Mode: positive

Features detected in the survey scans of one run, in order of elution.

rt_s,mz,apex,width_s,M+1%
911,975.483,6.1e1,3,-
911,165.993,5.6e1,6,-
911,284.900,3.9e1,17,-
911,588.514,3.2e1,6,-
911,582.548,2.3e1,8,-
911,628.539,1.6e1,5,-
911,256.913,1.6e1,5,-
911,616.383,1.8e1,4,-
912,830.456,5.9e1,4,-
912,515.319,5.6e1,8,-
912,606.561,3.2e1,8,-
912,100.962,2.8e1,6,-
912,244.877,1.8e1,6,-
912,541.519,1.5e1,3,-
912,619.552,1.4e1,7,-
912,550.493,5.3e1,15,-
912,137.964,1.8e1,8,-
912,183.961,1.6e1,6,-
913,101.076,5.8e1,23,-
913,594.560,5.0e1,6,-
913,508.452,4.4e1,17,-
913,508.242,3.1e1,8,-
913,512.479,3.1e1,7,-
913,614.493,2.0e1,2,-
913,688.618,1.4e1,5,-
913,831.458,2.8e1,6,-
913,523.483,2.5e1,5,-
913,103.965,2.2e1,5,-
913,577.524,2.1e1,6,-
913,302.969,1.5e1,2,-
914,552.505,4.8e1,3,-
914,548.491,4.7e1,6,-
914,546.469,3.7e1,12,-
914,494.426,3.4e1,9,-
914,492.422,2.4e1,4,-
914,417.220,1.6e1,7,-
914,471.302,6.1e1,9,-
914,223.984,5.9e1,24,-
914,824.489,5.4e1,9,-
914,526.495,4.1e1,11,-
914,101.015,3.9e1,30,-
914,453.763,3.3e1,10,-
914,158.968,2.9e1,3,-
914,650.611,2.8e1,9,-
914,266.108,2.6e1,2,-
914,447.226,2.4e1,9,-
914,801.478,1.7e1,5,-
914,499.479,1.4e1,3,-
915,113.969,5.5e1,30,-
915,536.485,5.4e1,13,-
915,568.539,4.5e1,7,-
915,658.572,2.7e1,4,-
915,576.511,5.2e1,6,-
915,554.514,4.2e1,6,-
915,574.494,3.5e1,3,-
915,512.485,3.3e1,4,-
915,272.109,2.3e1,4,-
915,553.512,2.2e1,8,-
915,974.457,2.1e1,5,-
915,113.523,2.1e1,6,-
915,314.262,1.7e1,4,-
916,265.103,2.5e1,4,-
916,621.566,2.3e1,4,-
916,102.514,1.3e1,5,-
916,113.971,6.0e1,5,-
916,564.515,5.1e1,8,-
916,165.989,5.0e1,6,-
916,588.506,3.8e1,7,-
916,634.590,3.0e1,6,-
916,539.505,2.8e1,6,-
916,472.302,2.0e1,6,-
916,675.604,1.7e1,3,-
917,245.880,3.4e1,5,-
917,509.448,2.7e1,5,-
917,570.526,2.5e1,4,-
917,156.991,1.8e1,5,-
917,800.470,3.7e1,8,-
917,518.434,2.8e1,6,-
918,559.096,7.3e1,3,-
918,393.190,7.0e1,4,-
918,592.535,5.1e1,13,-
918,596.572,4.9e1,7,-
918,560.091,3.7e1,4,-
918,265.248,2.9e1,4,-
918,646.145,2.6e1,4,-
918,594.554,5.3e1,11,-
918,647.151,3.3e1,4,-
918,967.469,2.4e1,4,-
918,715.139,2.3e1,11,-
918,470.444,2.0e1,7,-
918,583.548,1.9e1,7,-
918,112.966,1.7e1,5,-
919,799.472,7.3e1,13,-
919,615.208,5.9e1,3,-
919,578.525,4.9e1,9,-
919,602.517,3.4e1,4,-
919,625.220,3.0e1,3,-
919,614.531,1.8e1,4,-
919,352.165,1.6e1,4,-
919,541.523,1.5e1,4,-
919,590.529,5.6e1,5,-
919,520.458,3.4e1,6,-
919,498.462,3.3e1,11,-
919,313.891,2.4e1,5,-
919,544.439,2.2e1,4,-
919,185.988,1.8e1,7,-
920,146.981,3.1e1,7,-
920,593.543,2.5e1,3,-
920,507.434,1.4e1,7,-
920,101.078,5.7e1,8,-
920,562.498,5.0e1,7,-
920,588.515,3.8e1,6,-
920,652.605,2.9e1,4,-
920,245.873,2.8e1,15,-
920,338.322,1.9e1,4,-
920,616.364,1.7e1,3,-
921,100.017,6.5e1,30,-
921,564.504,5.6e1,2,-
921,828.451,4.3e1,7,-
921,604.543,4.2e1,20,-
921,600.377,3.4e1,3,-
921,658.586,2.6e1,7,-
921,113.522,2.1e1,5,-
921,527.504,2.0e1,5,-
921,156.988,2.0e1,5,-
921,507.242,6.7e1,14,-
921,646.580,3.4e1,4,-
921,114.020,3.3e1,18,-
921,549.487,2.8e1,6,-
921,676.603,2.5e1,4,-
921,422.328,2.4e1,4,-
921,672.574,2.0e1,4,-
921,927.166,1.7e1,4,-
921,494.789,1.6e1,5,-
922,540.514,4.9e1,4,-
922,241.883,3.4e1,5,-
922,626.513,2.0e1,5,-
922,185.984,1.5e1,6,-
922,101.969,1.3e1,6,-
922,552.509,5.7e1,4,-
922,223.985,5.1e1,25,-
922,578.517,5.0e1,4,-
922,606.556,4.9e1,19,-
922,284.908,3.4e1,9,-
922,676.627,2.8e1,5,-
922,109.526,1.4e1,9,-
923,550.492,6.3e1,7,55
923,566.535,5.2e1,4,-
923,634.584,4.0e1,8,58
923,505.219,3.6e1,14,-
923,528.506,2.9e1,2,-
923,591.523,2.1e1,5,-
923,533.446,1.7e1,3,-
923,585.477,1.3e1,4,-
923,508.461,4.1e1,5,-
923,286.895,2.4e1,6,-
923,102.133,1.6e1,8,-
923,712.613,1.3e1,6,-
924,630.549,3.5e1,10,-
924,537.487,2.8e1,3,-
924,117.964,2.2e1,11,-
924,642.544,2.1e1,7,-
924,494.781,2.1e1,3,-
925,538.501,7.4e1,11,48
925,560.486,4.5e1,10,-
925,520.451,3.6e1,6,-
925,512.483,3.1e1,6,-
925,674.604,2.8e1,6,-
925,579.530,2.5e1,4,-
925,146.987,2.3e1,5,-
925,542.525,2.3e1,5,-
925,167.988,1.7e1,7,-
925,492.431,1.6e1,2,-
925,137.966,1.5e1,8,-
925,524.482,6.0e1,23,-
925,145.955,4.7e1,7,-
925,554.528,4.5e1,7,-
925,614.531,3.0e1,7,-
925,609.574,2.4e1,7,-
926,604.544,4.1e1,4,-
926,649.602,2.3e1,4,-
926,677.621,1.4e1,4,-
926,622.584,4.9e1,11,-
926,733.390,4.6e1,6,-
926,510.464,4.4e1,7,-
926,158.966,3.2e1,7,-
926,621.577,3.1e1,7,-
926,605.544,2.9e1,6,-
926,686.605,2.8e1,8,-
926,535.479,2.7e1,8,-
926,581.542,2.3e1,5,-
926,603.534,2.3e1,11,-
926,497.457,2.1e1,6,-
926,617.388,1.8e1,6,-
926,273.159,1.7e1,6,-
926,601.363,1.7e1,7,-
926,103.962,1.6e1,4,-
926,521.449,1.6e1,3,-
926,302.884,1.6e1,5,-
927,562.492,5.8e1,6,-
